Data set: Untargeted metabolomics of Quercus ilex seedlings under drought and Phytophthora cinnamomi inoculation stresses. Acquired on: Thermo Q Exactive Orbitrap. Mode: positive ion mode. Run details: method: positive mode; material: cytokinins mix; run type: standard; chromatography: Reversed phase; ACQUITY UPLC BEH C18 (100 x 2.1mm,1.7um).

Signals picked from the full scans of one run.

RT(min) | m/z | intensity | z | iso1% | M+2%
13.38 | 190.989 | 1.1e6 | - | - | -
13.38 | 346.891 | 7.5e5 | - | - | -
13.38 | 398.862 | 5.7e5 | - | - | -
13.38 | 152.903 | 1.9e5 | - | - | -
13.38 | 581.750 | 1.7e5 | - | - | -
13.38 | 127.043 | 1.6e5 | - | - | -
13.38 | 225.148 | 1.6e5 | - | - | -
13.40 | 86.953 | 9.8e5 | - | - | -
13.40 | 213.953 | 9.0e5 | - | - | -
13.40 | 236.984 | 4.4e5 | - | - | -
13.40 | 87.960 | 4.1e5 | - | - | -
13.40 | 197.003 | 3.7e5 | - | - | -
13.40 | 145.086 | 3.6e5 | - | - | -
13.40 | 227.975 | 2.3e5 | - | - | -
13.40 | 256.974 | 1.8e5 | - | - | -
13.41 | 88.968 | 8.4e5 | - | - | -
13.41 | 98.981 | 5.8e5 | - | - | -
13.41 | 146.974 | 5.4e5 | - | - | -
13.41 | 294.920 | 5.3e5 | - | - | -
13.41 | 198.909 | 4.8e5 | - | - | -
13.41 | 193.930 | 4.6e5 | - | - | -
13.41 | 240.976 | 3.3e5 | - | - | -
13.41 | 332.875 | 2.5e5 | - | - | -
13.41 | 173.035 | 2.3e5 | - | - | -
13.41 | 375.852 | 2.3e5 | - | - | -
13.41 | 181.122 | 2.2e5 | - | - | -
13.41 | 412.841 | 1.8e5 | - | - | -
13.41 | 195.993 | 1.7e5 | - | - | -
13.42 | 197.007 | 1.1e6 | - | - | -
13.42 | 141.002 | 1.0e6 | - | - | -
13.42 | 183.921 | 5.0e5 | - | - | -
13.42 | 103.955 | 4.4e5 | - | - | -
13.42 | 237.983 | 3.7e5 | - | - | -
13.42 | 175.032 | 2.7e5 | - | - | -
13.42 | 530.764 | 2.7e5 | - | - | -
13.42 | 111.080 | 1.9e5 | - | - | -
13.42 | 99.988 | 1.8e5 | - | - | -
13.42 | 235.169 | 1.6e5 | - | - | -
13.44 | 245.985 | 4.7e5 | - | - | -
13.44 | 323.881 | 3.6e5 | - | - | -
13.44 | 137.990 | 2.4e5 | - | - | -
13.44 | 118.983 | 2.1e5 | - | - | -
13.44 | 216.951 | 2.0e5 | - | - | -
13.44 | 336.906 | 1.7e5 | - | - | -
13.45 | 379.875 | 8.6e5 | - | - | -
13.45 | 182.102 | 7.8e5 | - | - | -
13.45 | 198.097 | 5.7e5 | - | - | -
13.45 | 189.127 | 5.2e5 | - | - | -
13.45 | 163.971 | 4.8e5 | - | - | -
13.45 | 163.983 | 4.4e5 | - | - | -
13.45 | 202.940 | 3.3e5 | - | - | -
13.45 | 100.932 | 3.0e5 | - | - | -
13.45 | 117.991 | 1.8e5 | - | - | -
13.45 | 169.990 | 1.8e5 | - | - | -
13.45 | 152.070 | 1.3e5 | - | - | -
13.46 | 210.018 | 7.8e5 | - | - | -
13.46 | 464.813 | 3.5e5 | - | - | -
13.46 | 370.881 | 2.9e5 | - | - | -
13.46 | 175.997 | 2.2e5 | - | - | -
13.46 | 384.846 | 2.1e5 | - | - | -
13.46 | 311.936 | 2.1e5 | - | - | -
13.46 | 259.958 | 2.1e5 | - | - | -
13.46 | 360.870 | 2.0e5 | - | - | -
13.46 | 268.967 | 1.7e5 | - | - | -
13.48 | 239.978 | 2.7e5 | - | - | -
13.48 | 223.997 | 2.7e5 | - | - | -
13.48 | 272.903 | 2.2e5 | - | - | -
13.48 | 217.952 | 1.4e5 | - | - | -
13.48 | 143.107 | 1.4e5 | - | - | -
13.48 | 140.011 | 1.4e5 | - | - | -
13.48 | 86.060 | 1.3e5 | - | - | -
13.48 | 455.818 | 1.3e5 | - | - | -
13.49 | 115.039 | 8.9e5 | - | - | -
13.49 | 249.872 | 2.7e5 | - | - | -
13.49 | 596.714 | 1.9e5 | - | - | -
13.49 | 139.075 | 1.7e5 | - | - | -
13.49 | 104.070 | 1.7e5 | - | - | -
13.49 | 85.945 | 1.5e5 | - | - | -
13.50 | 206.953 | 8.8e5 | - | - | -
13.50 | 117.971 | 7.4e5 | - | - | -
13.50 | 233.958 | 6.5e5 | - | - | -
13.50 | 327.904 | 3.6e5 | - | - | -
13.50 | 102.947 | 3.0e5 | - | - | -
13.50 | 185.012 | 2.6e5 | - | - | -
13.50 | 299.909 | 2.0e5 | - | - | -
13.50 | 129.955 | 1.8e5 | - | - | -
13.50 | 153.911 | 1.5e5 | - | - | -
13.52 | 163.983 | 4.2e5 | - | - | -
13.52 | 271.909 | 4.2e5 | - | - | -
13.52 | 185.937 | 3.6e5 | - | - | -
13.52 | 192.146 | 1.7e5 | - | - | -
13.52 | 179.107 | 1.6e5 | - | - | -
13.52 | 216.948 | 1.6e5 | - | - | -
13.52 | 261.976 | 1.2e5 | - | - | -
13.55 | 188.008 | 1.5e5 | - | - | -
13.56 | 427.433 | 1.3e5 | - | - | -
13.59 | 127.075 | 2.7e5 | - | - | -
13.59 | 183.138 | 1.5e5 | - | - | -
13.60 | 227.932 | 4.8e5 | - | - | -
13.60 | 148.976 | 3.3e5 | - | - | -
